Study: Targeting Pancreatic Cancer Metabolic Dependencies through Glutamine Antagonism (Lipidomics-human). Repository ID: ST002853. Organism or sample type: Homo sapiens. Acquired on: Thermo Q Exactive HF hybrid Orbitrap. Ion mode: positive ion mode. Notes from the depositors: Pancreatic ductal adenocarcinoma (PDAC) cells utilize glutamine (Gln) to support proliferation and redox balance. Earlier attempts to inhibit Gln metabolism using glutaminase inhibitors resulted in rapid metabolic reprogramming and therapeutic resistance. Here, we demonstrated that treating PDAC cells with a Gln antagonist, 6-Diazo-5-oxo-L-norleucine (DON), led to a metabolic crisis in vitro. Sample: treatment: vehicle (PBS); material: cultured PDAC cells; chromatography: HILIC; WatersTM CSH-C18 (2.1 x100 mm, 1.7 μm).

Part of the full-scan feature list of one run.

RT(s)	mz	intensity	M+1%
138	140.0820	9.8e4	-
138	84.0564	7.5e4	-
138	212.1500	5.9e4	-
138	212.0388	5.4e4	-
138	126.0665	4.7e4	-
138	113.0713	4.0e4	-
138	128.0821	3.4e4	-
138	167.0930	2.9e4	-
141	240.1424	5.5e4	-
141	547.4713	4.6e4	-
141	766.5581	2.5e4	-
142	605.5501	1.7e5	41
142	612.5561	1.7e5	34
142	762.5269	1.7e5	39
142	575.5026	1.6e5	44
142	584.5242	1.5e5	44
142	638.5708	1.2e5	-
142	627.5341	1.1e5	57
142	285.2421	9.2e4	-
142	790.5576	8.6e4	61
142	520.5082	7.6e4	-
142	788.5431	6.5e4	51
142	648.6284	5.5e4	-
142	556.4930	5.0e4	-
142	212.1518	4.9e4	-
142	212.0406	4.4e4	-
142	904.5911	4.1e4	-
142	646.6120	3.7e4	-
142	568.4567	3.7e4	-
142	214.0992	3.2e4	-
142	341.3049	2.7e4	-
142	412.3055	2.6e4	-
142	383.2174	2.5e4	-
144	362.2974	1.3e5	41
144	680.4792	1.1e5	54
144	549.4872	8.2e4	-
144	582.5084	8.1e4	-
144	625.5183	7.6e4	-
144	121.4818	7.2e4	-
144	510.4876	5.5e4	-
144	594.5809	5.3e4	-
144	882.6054	5.1e4	50
144	336.5939	4.5e4	-
144	631.5645	4.5e4	-
144	749.5310	4.3e4	-
144	629.5501	3.8e4	-
144	270.3153	3.6e4	-
146	294.8611	1.3e5	-
146	77.7595	1.2e5	-
146	504.3232	8.4e4	-
146	638.3353	8.1e4	-
146	496.3779	7.9e4	-
146	880.5887	7.1e4	-
146	540.4257	6.8e4	-
146	165.1138	5.6e4	-
146	355.2270	5.3e4	-
146	207.1243	4.2e4	-
146	823.6386	3.8e4	-
146	755.5401	3.0e4	-
147	722.5957	1.6e5	-
147	77.7367	1.2e5	-
147	121.5039	1.1e5	-
147	77.7700	1.1e5	-
147	800.6517	1.0e5	51
147	621.3098	9.4e4	-
147	568.4926	8.7e4	-
147	121.5011	7.7e4	-
147	270.1958	6.2e4	-
147	836.6159	5.5e4	-
147	898.7251	5.4e4	-
147	601.3821	5.1e4	-
147	682.3626	4.8e4	-
149	794.6048	1.7e5	-
149	717.5616	1.6e5	-
149	125.0001	1.6e5	-
149	774.6003	1.6e5	34
149	768.5883	1.6e5	41
149	637.3040	1.6e5	-
149	398.3048	1.6e5	-
149	371.1011	1.4e5	-
149	724.5269	1.3e5	-
149	796.6194	1.3e5	-
149	520.3682	1.3e5	50
149	773.5881	1.3e5	-
149	77.7713	1.3e5	-
149	385.2732	1.3e5	-
149	194.1435	1.2e5	-
149	340.3571	1.1e5	-
149	810.5999	1.1e5	-
149	702.5424	1.1e5	57
149	750.5421	1.0e5	-
149	742.5740	1.0e5	41
149	870.6929	9.6e4	-
149	540.4617	9.1e4	-
149	393.2971	8.9e4	-
149	752.5596	8.7e4	65
149	700.5717	8.3e4	-
149	820.6205	8.3e4	-
149	468.4406	8.3e4	-
149	688.4902	8.3e4	-
